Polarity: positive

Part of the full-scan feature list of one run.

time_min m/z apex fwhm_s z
6.63 800.275 3.9e1 3 -
6.64 769.361 7.8e1 2 -
6.64 567.318 7.0e1 3 -
6.64 764.412 2.9e1 4 -
6.66 186.958 3.9e1 20 -
6.76 128.950 6.1e1 17 -
6.79 186.958 3.7e1 5 -
6.79 821.225 2.6e1 3 -
6.79 169.979 2.0e1 3 -
6.81 285.168 5.3e1 4 -
6.83 877.251 2.5e1 5 -
6.90 130.967 6.1e1 25 -
6.91 141.960 3.9e1 11 -
6.92 599.172 2.7e1 4 -
6.94 415.153 4.2e1 3 -
6.99 563.280 2.2e1 5 -
7.01 621.288 3.7e1 4 -
7.01 652.203 2.9e1 4 -
7.01 315.226 2.8e1 5 -
7.01 616.279 2.3e1 6 -
7.01 491.128 2.1e1 5 -
7.03 112.016 3.2e1 16 -
7.04 111.984 2.0e1 8 -
7.05 128.952 6.2e1 25 -
7.05 141.963 3.8e1 5 -
7.07 330.066 3.1e1 5 -
7.08 715.069 3.4e1 3 -
7.08 839.239 2.7e1 4 -
7.09 601.318 4.6e1 3 -
7.09 429.998 2.7e1 3 -
7.09 141.959 3.6e1 11 -
7.09 330.073 3.2e1 5 -
7.14 301.072 5.2e1 5 -
7.15 365.138 6.3e1 5 -
7.15 695.391 5.4e1 4 -
7.15 424.150 2.3e1 5 -
7.16 196.141 6.9e1 5 -
7.16 1091.500 6.8e1 4 -
7.16 133.100 5.4e1 4 -
7.16 604.424 5.4e1 3 -
7.16 267.065 5.0e1 5 -
7.16 239.177 4.7e1 4 -
7.16 706.368 4.3e1 3 -
7.16 265.218 2.9e1 4 -
7.17 367.179 9.0e1 5 -
7.17 311.221 8.9e1 3 -
7.17 709.377 8.7e1 3 -
7.17 1092.500 7.5e1 4 1
7.17 374.287 6.7e1 4 -
7.17 346.254 6.5e1 4 -
7.17 360.275 5.8e1 5 -
7.17 135.115 5.8e1 4 -
7.17 594.278 5.7e1 4 -
7.17 133.102 5.6e1 5 -
7.17 488.339 5.3e1 4 -
7.17 171.105 4.2e1 3 -
7.17 167.140 3.7e1 3 -
7.17 719.359 3.7e1 4 -
7.17 657.449 2.7e1 3 -
7.17 722.358 2.6e1 4 -
7.17 775.280 2.5e1 3 -
7.18 177.125 8.7e1 5 -
7.18 692.361 4.7e1 4 -
7.18 384.161 3.6e1 6 -
7.18 693.352 2.9e1 5 -
7.19 360.270 4.1e1 4 -
7.19 387.145 3.6e1 6 -
7.19 107.086 2.1e1 5 -
7.19 381.161 2.0e1 4 -
7.20 557.166 6.2e1 4 -
7.21 697.338 2.5e1 3 -
7.22 675.229 2.8e1 2 -
7.22 297.223 2.7e1 4 -
7.24 661.288 3.1e1 3 1
7.25 111.982 2.4e1 7 -
7.26 616.291 2.6e1 5 -
7.29 186.959 4.4e1 11 -
7.30 112.015 3.6e1 21 -
7.30 659.141 2.1e1 5 -
7.32 141.960 3.9e1 8 -
7.40 111.982 2.1e1 5 -
7.42 186.955 4.1e1 5 -
7.42 401.178 4.0e1 4 -
7.44 1461.493 2.3e1 5 -
7.46 128.953 4.9e1 10 -
7.46 111.979 2.3e1 7 -
7.47 141.958 3.1e1 12 -
7.49 128.950 4.4e1 5 -
7.51 186.958 4.2e1 7 -
7.52 283.060 3.3e1 3 -
7.53 238.063 3.7e1 5 -
7.53 511.195 2.1e1 3 -
7.53 147.116 8.3e1 5 1
7.53 211.136 2.9e1 5 -
7.54 612.289 6.6e1 9 -
7.55 613.296 6.0e1 2 -
7.55 110.017 2.1e1 23 -
7.58 128.955 3.0e1 2 -
7.59 388.169 3.1e1 3 -
7.59 171.101 4.8e1 5 -
7.59 736.375 3.3e1 4 -
7.60 661.488 4.6e1 3 -
7.60 362.286 4.4e1 4 -
7.60 1100.557 4.2e1 5 -
7.60 589.443 4.2e1 4 -
7.60 171.104 4.1e1 7 -
7.60 426.175 3.8e1 5 -
7.60 851.530 3.7e1 5 -
7.60 700.433 3.2e1 4 -
7.60 1101.547 2.6e1 4 1
7.60 253.074 2.5e1 3 -
7.60 1109.563 2.2e1 4 -
7.60 724.410 2.1e1 4 -
7.61 607.453 8.6e1 4 1
7.61 713.398 8.3e1 4 -
7.61 625.463 8.0e1 5 1
7.61 1097.541 7.1e1 5 1
7.61 1045.638 5.8e1 3 -
7.61 135.117 5.7e1 11 -
7.61 267.067 5.3e1 6 -
7.61 167.142 5.0e1 6 -
7.61 1044.620 4.9e1 5 -
7.61 710.397 4.7e1 5 -
7.61 596.300 4.5e1 5 -
7.61 313.236 4.2e1 5 -
7.61 696.384 3.9e1 6 1
7.61 883.471 2.2e1 4 -
7.61 163.115 2.1e1 3 -
7.61 885.247 2.0e1 5 -
7.62 369.196 5.3e1 5 -
7.62 376.306 5.3e1 7 1
7.62 736.384 4.4e1 2 -
7.62 313.231 3.3e1 4 -
7.63 165.129 3.8e1 4 -
7.65 600.307 4.7e1 5 -
7.66 599.323 6.9e1 4 -
7.70 107.084 3.2e1 9 -
7.70 272.088 2.8e1 2 -
7.70 536.150 2.1e1 6 -
7.70 453.268 5.8e1 4 -
7.70 452.218 5.5e1 5 -
7.70 121.101 4.6e1 4 -
7.70 268.080 3.5e1 6 -
7.70 740.352 2.6e1 4 -
7.70 752.312 2.5e1 4 -
7.71 137.131 7.7e1 4 -
7.71 749.304 7.4e1 2 -
7.71 119.085 7.3e1 5 -
7.71 750.300 6.5e1 4 1
7.71 480.229 5.9e1 5 -
7.71 504.210 4.6e1 3 -
7.71 105.069 4.2e1 5 -
7.71 467.272 3.3e1 6 -
7.71 215.163 2.5e1 5 -
7.72 133.102 6.1e1 6 -
7.72 123.079 2.3e1 3 -
7.73 524.260 3.0e1 6 -
7.75 566.292 2.4e1 5 -
7.81 111.985 2.0e1 8 -
7.84 141.957 3.7e1 3 -
7.86 186.957 4.4e1 16 -
7.92 524.260 2.2e1 6 -
7.93 680.267 4.8e1 7 -
7.93 679.257 3.5e1 8 -
7.93 603.346 2.0e1 6 -
7.94 682.262 4.1e1 4 -
7.95 505.278 5.7e1 4 -
7.95 576.194 2.1e1 3 -
7.96 602.347 6.3e1 6 -
7.96 641.243 4.7e1 7 -
7.96 487.282 3.4e1 5 -
7.96 1222.558 3.1e1 5 1
7.96 273.222 2.7e1 4 -
7.97 283.240 8.0e1 8 -
7.97 513.280 6.4e1 9 -
7.97 684.255 2.6e1 6 -
7.97 636.228 4.5e1 7 -
7.97 552.318 2.3e1 4 -
7.98 249.057 3.2e1 5 -
7.98 511.263 3.2e1 5 1
7.98 566.312 2.4e1 4 -
7.99 547.284 5.5e1 7 -
7.99 485.285 4.7e1 7 -
7.99 605.293 3.6e1 7 1
7.99 529.275 3.0e1 4 -
7.99 637.229 3.0e1 8 -
8.00 529.283 3.0e1 4 -
8.04 186.958 3.8e1 10 -
8.08 169.975 2.3e1 7 -
8.08 115.964 2.7e1 7 -
8.08 110.018 2.2e1 19 -
8.11 607.313 2.8e1 6 -
8.11 111.981 2.6e1 5 -
8.13 128.951 5.9e1 35 -
8.13 130.966 6.2e1 56 -
8.16 113.964 6.5e1 144 -
8.16 149.021 2.6e1 4 -
8.19 141.958 3.9e1 14 -
8.21 141.961 5.0e1 14 -
8.25 139.990 2.0e1 8 -
8.27 111.984 2.5e1 20 -
8.28 110.017 2.6e1 19 -
8.38 181.122 2.1e1 5 -
8.48 128.953 5.2e1 6 -
8.55 265.106 3.7e1 6 -
8.58 141.959 4.3e1 13 1
8.60 110.017 2.7e1 8 -
8.60 169.977 2.2e1 9 -
8.63 139.989 2.3e1 19 -
8.63 115.967 2.1e1 7 -
8.70 130.967 5.6e1 52 -
8.70 111.984 2.2e1 4 -
8.71 186.957 5.0e1 49 -
8.77 115.964 2.1e1 10 -
8.78 141.961 4.3e1 11 -
8.89 141.959 4.3e1 5 -
8.96 110.018 2.6e1 17 -
8.97 111.981 2.1e1 3 -
9.01 115.964 2.3e1 11 -
9.07 267.124 6.3e1 4 -
9.07 288.287 3.4e1 4 -
9.07 139.992 2.0e1 10 -
9.09 147.064 2.4e1 6 -
9.10 486.094 4.4e1 10 -
9.12 405.215 3.5e1 7 -
9.13 466.217 7.0e1 11 -
9.13 790.375 6.5e1 9 -
9.13 488.261 2.5e1 7 -
9.14 369.170 3.4e1 11 -
9.14 489.244 3.0e1 6 -
9.15 267.121 7.8e1 11 -
9.15 425.128 4.9e1 5 -
9.16 791.385 3.1e1 6 -
9.16 826.257 2.8e1 4 -
9.16 106.073 2.5e1 5 -
9.17 425.134 4.5e1 11 -
9.17 467.227 2.8e1 9 -
9.17 434.247 2.4e1 6 -
9.18 488.255 3.2e1 10 -
9.20 419.217 4.6e1 3 -
9.22 186.959 3.2e1 8 -
9.22 139.989 2.4e1 9 -
9.23 128.950 4.7e1 4 -
9.25 258.242 2.2e1 11 -
9.30 186.955 3.6e1 7 -
9.30 111.983 2.8e1 19 -
9.31 111.520 2.4e1 8 -
9.31 110.019 2.4e1 5 -
9.34 141.962 3.9e1 11 -
9.39 139.988 2.9e1 11 -
9.40 115.963 2.2e1 8 -
9.44 141.958 3.6e1 12 -
9.45 128.951 4.8e1 48 -
9.45 186.956 4.2e1 16 -
9.54 186.960 4.5e1 7 -
9.60 111.981 2.1e1 12 -
9.61 115.965 2.4e1 10 -
9.62 100.507 2.4e1 29 -
9.63 139.989 2.8e1 7 -
9.67 169.978 2.1e1 4 -
9.69 241.886 2.0e1 5 -
9.70 130.968 4.2e1 15 -
9.77 1179.382 2.7e1 8 -
9.77 275.199 2.0e1 7 -
9.80 943.685 2.1e1 11 -
9.81 111.520 2.1e1 10 -
9.81 953.688 2.0e1 3 -
9.82 186.957 3.8e1 9 -
9.83 110.017 3.3e1 19 -
9.83 1179.118 2.3e1 7 2
9.83 953.491 2.2e1 6 -
9.85 943.898 2.1e1 5 -
9.85 1191.874 2.1e1 7 -
9.87 953.092 2.3e1 10 1
9.87 943.498 2.1e1 3 -
9.89 130.966 3.4e1 47 -
9.89 139.986 2.8e1 17 -
9.89 1179.133 2.4e1 8 2
9.91 1191.368 2.1e1 13 -
9.91 953.290 2.0e1 5 -
9.92 183.081 4.6e1 12 -
9.93 186.957 3.5e1 5 -
9.95 111.983 2.8e1 12 -
10.03 460.261 5.3e1 6 -
10.03 318.303 2.4e1 4 -
10.08 415.204 4.6e1 6 -
10.08 437.191 3.2e1 8 -
10.13 186.954 3.4e1 5 -
10.14 460.267 6.2e1 9 -
10.14 415.210 4.6e1 14 -
10.16 446.253 2.7e1 7 -
10.16 460.260 5.0e1 5 -
10.16 141.959 4.4e1 10 -
10.16 186.959 3.8e1 24 -
10.17 184.984 2.0e1 4 -
10.19 128.951 3.7e1 10 -
10.19 139.987 2.8e1 16 -
10.21 318.297 5.0e1 2 -
10.22 705.829 2.7e1 3 -
10.23 660.359 6.0e1 4 -
10.23 243.209 2.0e1 4 -
10.24 569.230 2.3e1 5 -
10.27 573.250 2.0e1 4 -
10.29 366.139 5.6e1 5 -
10.29 1032.527 4.2e1 13 -
10.29 704.830 3.4e1 2 -
10.30 367.643 4.5e1 14 -
10.31 368.140 6.1e1 9 2
10.31 707.312 2.1e1 4 -
10.31 309.206 2.0e1 10 -
10.32 660.364 8.7e1 12 -
10.32 366.646 2.7e1 10 -
10.32 706.829 2.5e1 4 -
10.32 262.220 2.7e1 7 -
10.32 355.271 2.3e1 6 -
10.32 1043.493 2.0e1 4 -
10.33 1033.515 2.4e1 8 -
10.34 673.294 2.9e1 7 -
10.35 705.324 8.9e1 11 1
10.36 1044.019 2.3e1 6 -
10.36 573.237 2.1e1 6 -
10.37 733.293 3.5e1 8 -
10.37 706.819 3.3e1 2 -
10.37 516.310 2.5e1 12 1
10.37 615.292 2.4e1 12 -
10.38 110.017 2.8e1 45 -
10.38 115.964 2.3e1 31 -
10.39 704.320 6.6e1 9 2
10.39 366.142 6.5e1 15 -
10.39 367.648 4.9e1 6 -
10.39 702.353 3.8e1 3 -
10.39 355.265 2.3e1 7 -
10.39 779.289 2.0e1 4 -
10.40 705.822 5.2e1 7 2
10.40 243.207 3.9e1 3 -
10.40 492.264 2.4e1 4 -
10.40 1043.513 2.0e1 8 -
10.41 677.370 7.1e1 12 -
10.41 1375.713 4.1e1 9 -
10.41 571.237 3.9e1 13 1
10.41 696.388 3.1e1 6 -
10.41 661.369 2.3e1 11 -
10.41 593.237 2.2e1 5 -
10.42 569.237 3.2e1 14 -
10.42 262.224 2.9e1 6 -
10.42 540.295 2.6e1 2 -
10.43 141.961 3.5e1 5 -
10.45 617.238 2.2e1 6 -
10.46 452.230 3.2e1 4 1
10.46 213.149 3.1e1 5 -
10.49 141.957 3.0e1 4 -
10.49 696.398 2.3e1 4 -
10.51 113.964 4.9e1 32 -
10.52 1032.524 2.3e1 4 -
10.52 262.228 2.2e1 4 -
10.53 141.959 3.4e1 11 -
10.54 452.242 2.5e1 4 -
10.54 213.145 2.5e1 4 -
10.56 186.959 3.3e1 7 -
10.57 696.399 3.7e1 3 -
10.58 702.350 3.9e1 12 -
10.58 706.834 3.9e1 5 -
10.58 355.275 3.8e1 9 -
10.58 1043.508 2.7e1 7 -
10.58 627.248 2.3e1 5 -
10.59 367.144 8.4e1 7 -
10.59 704.825 5.4e1 9 -
10.59 1375.712 4.6e1 8 1
10.59 516.321 3.0e1 14 -
10.59 1406.644 2.2e1 3 -
10.59 722.419 2.2e1 6 -
10.60 706.322 6.0e1 10 -
10.60 368.143 4.4e1 8 1
10.60 366.139 3.5e1 6 -
10.60 677.360 5.5e1 6 -
10.60 1044.508 2.4e1 6 -
10.62 515.315 6.7e1 11 -
10.62 732.281 5.4e1 5 -
10.62 673.297 4.7e1 8 -
10.62 309.205 2.2e1 9 -
10.63 243.207 4.2e1 8 -
10.63 355.270 3.4e1 5 -
10.63 706.826 3.2e1 8 -
10.64 262.222 3.3e1 11 -
10.64 715.317 2.7e1 11 -
10.65 707.310 3.6e1 6 -
10.65 708.405 2.9e1 3 -
10.65 593.242 2.6e1 9 -
10.65 715.325 2.5e1 7 -
10.66 367.140 7.9e1 7 -
10.66 704.324 6.7e1 10 -
10.66 659.356 6.4e1 5 -
10.66 733.292 5.6e1 12 -
10.66 243.213 3.5e1 8 -
10.66 633.264 3.5e1 6 -
10.66 1152.619 3.3e1 4 -
10.66 697.357 2.7e1 4 -
10.66 728.279 2.0e1 4 -
10.66 358.157 2.0e1 5 -
10.67 1376.696 3.9e1 3 -
